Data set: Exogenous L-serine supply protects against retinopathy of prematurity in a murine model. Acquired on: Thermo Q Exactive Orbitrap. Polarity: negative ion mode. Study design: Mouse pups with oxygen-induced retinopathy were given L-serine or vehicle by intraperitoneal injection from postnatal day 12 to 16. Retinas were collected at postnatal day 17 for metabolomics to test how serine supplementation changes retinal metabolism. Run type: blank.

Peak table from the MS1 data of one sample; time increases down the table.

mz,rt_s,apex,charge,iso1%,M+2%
154.911,883,8.2e3,-,-,-
171.066,885,2.0e4,-,-,-
175.061,885,1.1e4,-,-,-
198.077,885,9.9e3,-,-,-
163.061,886,2.8e4,-,-,-
159.066,886,1.3e4,-,-,-
94.996,888,2.6e4,-,-,-
216.920,888,8.8e3,-,-,-
138.940,888,5.6e3,-,-,-
230.528,889,2.1e4,-,-,-
130.040,890,2.2e4,-,-,-
134.034,890,1.7e4,-,-,-
236.869,890,1.6e4,-,-,-
462.066,890,1.3e4,-,-,-
535.083,890,1.2e4,-,-,-
116.024,890,7.6e3,-,-,-
159.892,890,6.3e3,-,-,-
156.055,890,5.7e3,-,-,-
173.082,890,5.3e3,-,-,-
96.055,890,5.2e3,-,-,-
238.869,892,3.3e4,-,-,-
237.870,892,3.0e4,-,-,-
234.871,892,2.9e4,-,-,-
94.996,892,2.5e4,-,-,-
239.870,892,2.1e4,-,-,-
242.871,892,2.0e4,-,-,-
162.892,892,8.6e3,-,-,-
318.847,892,7.8e3,-,-,-
134.046,892,7.7e3,-,-,-
160.891,892,6.0e3,-,-,-
78.385,892,6.0e3,-,-,-
156.893,892,5.3e3,-,-,-
190.072,893,8.0e3,-,-,-
250.905,893,7.9e3,-,-,-
185.082,893,5.2e3,-,-,-
196.903,894,8.0e3,-,-,-
79.956,896,5.3e3,-,-,-
94.963,897,2.6e4,-,-,-
172.915,897,1.8e4,-,-,-
221.937,897,5.6e3,-,-,-
158.046,900,6.0e3,-,-,-
218.909,901,6.8e3,-,-,-
86.032,901,6.0e3,-,-,-
236.951,903,9.6e3,-,-,-
227.034,903,5.3e3,-,-,-
198.990,904,1.4e4,-,-,-
216.920,904,1.1e4,-,-,-
160.050,904,8.8e3,-,-,-
107.043,905,2.2e4,-,-,-
159.008,905,1.1e4,-,-,-
274.879,905,9.0e3,-,-,-
108.038,905,8.4e3,-,-,-
196.909,905,7.9e3,-,-,-
84.704,905,6.6e3,-,-,-
125.034,905,5.7e3,-,-,-
192.910,907,2.6e4,-,-,-
188.938,907,2.1e4,-,-,-
108.019,907,1.1e4,-,-,-
166.956,907,6.9e3,-,-,-
350.859,907,6.8e3,-,-,-
274.890,907,6.2e3,-,-,-
107.024,908,9.5e3,-,-,-
176.894,908,6.6e3,-,-,-
118.925,910,1.3e4,-,-,-
273.882,910,9.8e3,-,-,-
94.962,912,2.8e4,-,-,-
121.028,912,1.7e4,-,-,-
76.956,912,7.3e3,-,-,-
163.111,912,5.8e3,-,-,-
183.066,912,5.4e3,-,-,-
259.888,914,1.3e4,-,-,-
134.046,914,7.0e3,-,-,-
196.975,915,8.4e3,-,-,-
94.996,916,2.8e4,-,-,-
172.997,916,1.5e4,-,-,-
183.010,916,5.8e3,-,-,-
88.489,916,5.6e3,-,-,-
173.961,916,5.5e3,-,-,-
154.981,918,8.8e3,-,-,-
119.039,918,8.4e3,-,-,-
196.927,919,1.7e4,-,-,-
136.935,919,1.2e4,-,-,-
126.029,919,9.9e3,-,-,-
114.900,919,7.4e3,-,-,-
175.061,920,9.0e3,-,-,-
341.205,920,5.6e3,-,-,-
161.045,920,5.5e3,-,-,-
314.897,920,5.3e3,-,-,-
76.981,922,6.5e3,-,-,-
228.930,923,1.9e4,-,-,-
172.915,925,2.0e4,-,-,-
173.082,925,6.2e3,-,-,-
134.045,925,6.0e3,-,-,-
147.028,926,1.1e4,-,-,-
276.930,926,9.6e3,-,-,-
238.887,926,6.3e3,-,-,-
305.926,926,5.3e3,-,-,-
175.061,927,1.1e4,-,-,-
189.077,927,1.0e4,-,-,-
172.928,929,7.3e3,-,-,-
76.981,929,7.1e3,-,-,-
358.879,930,6.0e3,-,-,-
120.019,932,2.8e4,-,-,-
136.935,932,1.4e4,-,-,-
196.901,932,1.2e4,-,-,-
196.935,932,9.2e3,-,-,-
86.032,932,5.4e3,-,-,-
195.938,933,1.2e4,-,-,-
356.047,933,1.0e4,-,-,-
172.916,933,7.3e3,-,-,-
371.867,933,5.9e3,-,-,-
330.900,933,5.7e3,-,-,-
316.877,933,5.4e3,-,-,-
192.984,934,5.5e3,-,-,-
109.990,934,5.2e3,-,-,-
94.963,936,1.2e4,-,-,-
149.045,936,8.1e3,-,-,-
78.384,936,6.6e3,-,-,-
161.045,936,5.2e3,-,-,-
157.050,937,2.0e4,-,-,-
90.008,937,1.7e4,-,-,-
150.066,937,1.5e4,-,-,-
93.008,937,8.2e3,-,-,-
133.039,937,6.1e3,-,-,-
173.045,937,5.8e3,-,-,-
184.061,937,5.6e3,-,-,-
221.938,937,5.2e3,-,-,-
110.023,939,2.8e4,-,-,-
364.025,939,2.2e4,-,-,-
358.017,939,1.3e4,-,-,-
216.050,939,9.9e3,-,-,-
173.008,939,6.7e3,-,-,-
135.055,939,6.1e3,-,-,-
121.003,939,5.4e3,-,-,-
358.008,939,5.3e3,-,-,-
128.034,940,1.1e4,-,-,-
159.526,940,1.0e4,-,-,-
386.007,940,9.8e3,-,-,-
228.088,940,6.5e3,-,-,-
284.040,940,6.5e3,-,-,-
401.980,940,6.2e3,-,-,-
111.019,940,5.9e3,-,-,-
156.055,940,5.2e3,-,-,-
216.920,941,9.4e3,-,-,-
176.928,943,1.8e4,-,-,-
238.890,943,8.3e3,-,-,-
149.045,943,7.0e3,-,-,-
78.384,943,5.9e3,-,-,-
514.165,943,5.2e3,-,-,-
236.952,945,8.2e3,-,-,-
167.986,947,6.2e3,-,-,-
94.963,948,2.5e4,-,-,-
244.960,948,2.2e4,-,-,-
172.916,948,1.9e4,-,-,-
154.912,948,8.1e3,-,-,-
118.992,948,7.5e3,-,-,-
84.704,948,6.4e3,-,-,-
222.913,950,2.3e4,-,-,-
154.981,952,9.7e3,-,-,-
78.385,952,6.3e3,-,-,-
216.920,954,9.6e3,-,-,-
76.981,954,7.8e3,-,-,-
192.902,954,6.9e3,-,-,-
314.872,954,5.1e3,-,-,-
94.996,955,3.0e4,-,-,-
120.019,955,2.5e4,-,-,-
208.933,955,1.9e4,-,-,-
172.998,955,1.7e4,-,-,-
119.039,956,8.4e3,-,-,-
189.077,958,9.5e3,-,-,-
149.045,958,8.9e3,-,-,-
175.061,958,8.7e3,-,-,-
234.931,959,2.5e4,-,-,-
156.953,959,2.3e4,-,-,-
197.992,959,2.3e4,-,-,-
234.928,959,7.5e3,-,-,-
188.964,961,2.1e4,-,-,-
118.992,962,8.8e3,-,-,-
76.956,962,7.9e3,-,-,-
196.935,962,7.7e3,-,-,-
178.961,962,6.2e3,-,-,-
256.960,963,3.1e4,-,-,-
332.883,963,7.5e3,-,-,-
214.913,963,6.1e3,-,-,-
210.912,965,1.5e4,-,-,-
334.937,965,1.4e4,-,-,-
218.975,965,1.1e4,-,-,-
244.904,965,1.0e4,-,-,-
190.929,965,9.2e3,-,-,-
144.974,965,6.2e3,-,-,-
342.996,965,5.8e3,-,-,-
168.979,966,1.5e4,-,-,-
189.077,966,1.5e4,-,-,-
216.920,966,1.1e4,-,-,-
197.996,966,7.7e3,-,-,-
277.143,966,7.0e3,-,-,-
238.899,966,5.3e3,-,-,-
138.940,966,5.2e3,-,-,-
304.927,967,2.0e4,-,-,-
88.488,967,5.5e3,-,-,-
191.055,967,5.5e3,-,-,-
230.903,967,5.3e3,-,-,-
221.029,969,2.7e4,-,-,-
300.903,969,8.0e3,-,-,-
321.100,969,5.8e3,-,-,-
336.879,969,5.4e3,-,-,-
94.963,970,2.6e4,-,-,-
262.906,970,1.2e4,-,-,-
257.959,970,6.4e3,-,-,-
93.008,970,5.5e3,-,-,-
91.029,972,3.3e4,-,-,-
163.061,972,3.2e4,-,-,-
122.035,972,3.2e4,-,-,-
159.066,972,1.8e4,-,-,-
108.019,972,1.6e4,-,-,-
162.066,972,1.4e4,-,-,-
175.061,972,1.4e4,-,-,-
202.072,972,1.1e4,-,-,-
149.045,972,1.1e4,-,-,-
121.039,972,9.8e3,-,-,-
173.045,972,9.4e3,-,-,-
178.933,972,8.8e3,-,-,-
116.024,972,7.9e3,-,-,-
134.046,972,7.2e3,-,-,-
152.045,972,7.0e3,-,-,-
322.885,972,5.6e3,-,-,-
180.990,972,5.5e3,-,-,-
255.099,972,5.5e3,-,-,-
193.072,972,5.3e3,-,-,-
293.890,973,2.4e4,-,-,-
294.887,973,1.7e4,-,-,-
214.072,973,6.2e3,-,-,-
216.829,974,8.7e3,-,-,-
161.082,974,5.5e3,-,-,-
78.973,974,5.4e3,-,-,-
94.962,976,3.0e4,-,-,-
370.867,976,2.0e4,-,-,-
268.907,976,1.3e4,-,-,-
312.897,976,1.1e4,-,-,-
154.911,976,1.0e4,-,-,-
175.953,976,8.4e3,-,-,-
356.047,976,6.7e3,-,-,-
122.966,977,1.5e4,-,-,-
254.905,977,1.2e4,-,-,-
256.901,977,5.9e3,-,-,-
156.055,977,5.8e3,-,-,-
178.982,978,2.9e4,-,-,-
136.935,978,1.6e4,-,-,-
166.061,978,7.0e3,-,-,-
137.034,978,5.8e3,-,-,-
174.961,980,2.7e4,-,-,-
311.900,980,1.7e4,-,-,-
154.981,980,9.7e3,-,-,-
173.961,980,6.7e3,-,-,-
121.020,980,5.4e3,-,-,-
256.913,981,7.0e3,-,-,-
97.039,981,5.6e3,-,-,-
94.996,983,2.8e4,-,-,-
204.912,983,1.6e4,-,-,-
228.957,983,7.6e3,-,-,-
234.920,984,3.3e4,-,-,-
162.959,984,3.2e4,-,-,-
156.950,984,1.1e4,-,-,-
226.949,984,1.1e4,-,-,-
76.981,985,7.1e3,-,-,-
111.019,985,5.9e3,-,-,-
222.925,985,5.8e3,-,-,-
94.996,987,3.1e4,-,-,-
172.998,987,1.8e4,-,-,-
154.912,987,8.5e3,-,-,-
196.903,987,5.9e3,-,-,-
84.704,987,5.4e3,-,-,-
198.990,988,1.6e4,-,-,-
216.920,988,1.0e4,-,-,-
167.982,989,2.1e4,-,-,-
148.972,989,1.5e4,-,-,-
228.914,989,1.5e4,-,-,-
164.034,989,6.8e3,-,-,-
94.963,991,2.9e4,-,-,-
172.916,991,1.7e4,-,-,-
134.863,991,6.2e3,-,-,-
106.020,991,5.3e3,-,-,-
189.077,992,1.2e4,-,-,-
107.024,992,1.1e4,-,-,-
118.992,992,6.5e3,-,-,-
96.055,992,5.7e3,-,-,-
337.897,994,1.3e4,-,-,-
396.864,994,1.1e4,-,-,-
147.028,994,9.4e3,-,-,-
414.874,994,8.1e3,-,-,-
246.949,994,6.6e3,-,-,-
88.987,995,2.2e4,-,-,-
290.841,995,1.9e4,-,-,-
380.831,995,1.6e4,-,-,-
95.975,995,1.3e4,-,-,-
356.897,995,1.3e4,-,-,-
287.833,995,1.3e4,-,-,-
400.824,995,1.1e4,-,-,-
78.384,995,1.1e4,-,-,-
237.906,995,9.0e3,-,-,-
176.950,995,7.2e3,-,-,-
176.933,995,7.1e3,-,-,-
213.011,995,6.8e3,-,-,-
119.039,995,6.7e3,-,-,-
345.129,995,6.2e3,-,-,-
148.050,996,2.9e4,-,-,-
130.040,996,2.6e4,-,-,-
171.066,996,2.5e4,-,-,-
82.953,996,2.4e4,-,-,-
107.043,996,2.3e4,-,-,-
120.055,996,2.3e4,-,-,-
105.044,996,2.3e4,-,-,-
133.050,996,2.1e4,-,-,-
90.008,996,2.1e4,-,-,-
157.050,996,2.0e4,-,-,-
134.035,996,2.0e4,-,-,-
118.040,996,2.0e4,-,-,-
421.777,996,1.9e4,-,-,-
143.914,996,1.9e4,-,-,-
147.066,996,1.5e4,-,-,-
187.061,996,1.4e4,-,-,-
566.717,996,1.4e4,-,-,-
84.703,996,1.3e4,-,-,-
175.061,996,1.2e4,-,-,-
119.024,996,1.2e4,-,-,-
160.050,996,1.1e4,-,-,-
144.055,996,1.0e4,-,-,-
210.077,996,1.0e4,-,-,-
316.830,996,9.5e3,-,-,-
112.936,996,9.1e3,-,-,-
173.046,996,9.1e3,-,-,-
161.045,996,9.1e3,-,-,-
133.039,996,8.7e3,-,-,-
134.042,996,8.6e3,-,-,-
184.061,996,8.2e3,-,-,-
79.956,996,8.1e3,-,-,-
183.010,996,8.0e3,-,-,-
88.489,996,7.7e3,-,-,-
232.942,996,7.0e3,-,-,-
136.990,996,6.7e3,-,-,-
117.019,996,6.2e3,-,-,-
396.805,996,5.6e3,-,-,-
143.035,996,5.2e3,-,-,-
358.849,998,2.6e4,-,-,-
217.835,998,2.3e4,-,-,-
146.919,998,2.2e4,-,-,-
186.077,998,2.0e4,-,-,-
78.384,998,1.7e4,-,-,-
410.786,998,1.6e4,-,-,-
300.854,998,1.5e4,-,-,-
196.893,998,1.4e4,-,-,-
172.061,998,1.2e4,-,-,-
149.045,998,1.2e4,-,-,-
68.013,998,1.1e4,-,-,-
84.704,998,1.1e4,-,-,-
279.850,998,1.1e4,-,-,-
173.082,998,1.0e4,-,-,-
406.881,998,1.0e4,-,-,-
138.066,998,1.0e4,-,-,-
100.680,998,9.6e3,-,-,-
115.577,998,9.6e3,-,-,-
190.072,998,9.5e3,-,-,-
353.957,998,9.0e3,-,-,-
69.917,998,8.6e3,-,-,-
489.913,998,8.2e3,-,-,-
274.890,998,7.8e3,-,-,-
906.122,998,7.8e3,-,-,-
135.030,998,7.6e3,-,-,-
582.691,998,7.3e3,-,-,-
100.039,998,6.8e3,-,-,-
135.055,998,6.7e3,-,-,-
88.488,998,6.6e3,-,-,-
187.215,998,6.1e3,-,-,-
294.764,998,6.0e3,-,-,-
78.353,998,5.9e3,-,-,-
314.167,998,5.4e3,-,-,-
115.522,998,5.4e3,-,-,-
98.955,999,2.8e4,-,-,-
299.857,999,2.8e4,1,30,-
99.924,999,2.6e4,-,-,-
342.864,999,2.3e4,-,-,-
236.901,999,1.6e4,-,-,-
474.811,999,1.5e4,-,-,-
396.834,999,1.5e4,-,-,-
762.651,999,1.4e4,-,-,-
357.024,999,1.4e4,-,-,-
84.703,999,1.4e4,-,-,-
588.699,999,1.4e4,-,-,-
95.024,999,1.2e4,-,-,-
262.877,999,1.2e4,-,-,-
419.845,999,1.2e4,-,-,-
280.846,999,1.2e4,-,-,-
78.385,999,1.1e4,-,-,-
185.908,999,1.1e4,-,-,-
148.924,999,1.1e4,-,-,-
100.681,999,1.1e4,-,-,-
221.939,999,1.1e4,-,-,-
307.844,999,1.0e4,-,-,-
84.950,999,9.9e3,-,-,-
560.700,999,9.8e3,-,-,-
